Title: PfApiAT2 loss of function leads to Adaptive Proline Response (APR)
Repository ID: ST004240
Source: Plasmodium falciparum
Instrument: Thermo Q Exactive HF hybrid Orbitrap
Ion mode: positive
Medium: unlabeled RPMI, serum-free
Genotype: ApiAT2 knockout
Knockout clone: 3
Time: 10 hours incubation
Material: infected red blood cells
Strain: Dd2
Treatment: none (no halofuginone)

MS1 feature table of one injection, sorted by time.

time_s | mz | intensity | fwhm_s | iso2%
454 | 216.984 | 2.7e5 | 4 | -
454 | 254.899 | 8.2e5 | 6 | -
454 | 322.886 | 6.2e5 | 5 | -
454 | 300.904 | 5.1e5 | 6 | -
454 | 232.917 | 1.8e6 | 6 | -
454 | 173.021 | 2.8e5 | 4 | -
454 | 125.130 | 2.6e5 | 3 | -
455 | 104.107 | 6.3e5 | 7 | -
455 | 393.018 | 4.3e5 | 5 | -
455 | 728.407 | 3.2e5 | 2 | -
455 | 660.420 | 3.0e5 | 3 | -
455 | 349.054 | 1.0e6 | 6 | -
455 | 530.358 | 3.1e5 | 2 | -
455 | 147.076 | 3.6e5 | 7 | -
455 | 371.035 | 9.1e5 | 5 | -
455 | 508.376 | 3.4e5 | 4 | -
456 | 137.046 | 8.5e5 | 6 | -
456 | 124.938 | 8.1e5 | 3 | -
456 | 132.102 | 5.0e5 | 13 | -
456 | 306.870 | 4.4e5 | 5 | -
456 | 374.857 | 3.0e5 | 5 | -
456 | 352.875 | 2.8e5 | 5 | -
456 | 362.926 | 1.2e6 | 1 | -
456 | 430.913 | 1.2e6 | 1 | -
456 | 294.938 | 4.9e5 | 1 | -
456 | 284.888 | 1.2e6 | 5 | -
456 | 124.938 | 8.2e5 | 2 | -
456 | 118.065 | 6.8e5 | 1 | -
456 | 186.213 | 3.8e5 | 10 | -
456 | 214.098 | 3.1e5 | 10 | -
457 | 262.906 | 2.4e6 | 4 | -
457 | 404.847 | 3.7e5 | 4 | -
457 | 104.071 | 1.4e6 | 1 | -
457 | 72.081 | 1.2e6 | 3 | -
457 | 124.087 | 6.0e5 | 9 | -
457 | 186.228 | 3.1e5 | 6 | -
457 | 244.896 | 2.9e5 | 4 | -
457 | 144.982 | 1.8e6 | 7 | 46
457 | 288.289 | 3.1e5 | 6 | -
457 | 189.123 | 1.9e6 | 3 | -
457 | 87.044 | 8.9e5 | 1 | -
457 | 382.865 | 7.7e5 | 4 | -
457 | 211.105 | 4.0e5 | 3 | -
457 | 230.140 | 3.4e5 | 12 | -
458 | 118.123 | 7.6e5 | 1 | -
458 | 186.214 | 4.3e5 | 4 | -
458 | 335.313 | 1.5e6 | 35 | -
458 | 110.097 | 6.1e5 | 4 | -
458 | 90.091 | 2.8e5 | 13 | -
458 | 202.216 | 1.4e6 | 12 | -
458 | 83.060 | 7.8e5 | 13 | -
459 | 163.133 | 1.5e6 | 24 | -
459 | 278.880 | 7.0e5 | 3 | -
459 | 494.360 | 4.1e5 | 3 | -
459 | 398.839 | 2.6e5 | 2 | -
459 | 122.925 | 2.0e6 | 1 | -
459 | 118.065 | 7.4e5 | 10 | -
459 | 300.862 | 3.8e5 | 3 | -
460 | 532.316 | 6.2e5 | 2 | 10
460 | 248.891 | 5.9e5 | 3 | -
460 | 106.086 | 2.6e5 | 4 | -
460 | 158.922 | 2.6e6 | 3 | -
460 | 552.262 | 7.8e5 | 2 | 46
460 | 522.355 | 7.4e5 | 3 | -
460 | 148.034 | 4.6e5 | 2 | -
460 | 285.334 | 3.4e5 | 16 | -
460 | 514.305 | 3.4e5 | 3 | 36
460 | 229.154 | 3.1e5 | 3 | -
460 | 76.076 | 2.9e5 | 4 | -
460 | 560.310 | 1.5e6 | 3 | 8
460 | 164.008 | 6.2e5 | 2 | -
460 | 294.854 | 4.9e5 | 2 | -
460 | 316.836 | 3.7e5 | 2 | -
460 | 179.982 | 1.2e6 | 2 | -
460 | 264.865 | 6.8e5 | 2 | -
461 | 198.876 | 6.7e5 | 3 | -
461 | 348.826 | 4.3e5 | 2 | -
461 | 332.810 | 3.2e5 | 2 | -
461 | 258.899 | 2.2e6 | 2 | 15
461 | 242.925 | 2.1e6 | 2 | -
461 | 106.951 | 6.8e5 | 3 | -
461 | 280.839 | 1.1e6 | 3 | -
461 | 342.860 | 3.2e5 | 4 | -
461 | 310.828 | 2.8e5 | 3 | -
461 | 518.300 | 9.7e5 | 5 | -
461 | 364.800 | 8.3e5 | 3 | -
461 | 480.344 | 6.2e5 | 4 | -
461 | 426.821 | 4.5e5 | 8 | -
461 | 448.761 | 3.4e5 | 7 | -
462 | 214.850 | 2.4e6 | 7 | -
462 | 112.896 | 1.4e6 | 1 | -
462 | 130.050 | 9.5e5 | 2 | -
462 | 176.894 | 9.2e5 | 8 | -
462 | 114.893 | 3.3e5 | 1 | -
462 | 264.844 | 2.8e5 | 1 | -
462 | 510.783 | 4.3e5 | 8 | -
463 | 296.812 | 1.7e6 | 5 | -
463 | 298.811 | 4.1e5 | 5 | -
463 | 104.107 | 1.4e6 | 4 | -
463 | 210.882 | 6.6e5 | 4 | -
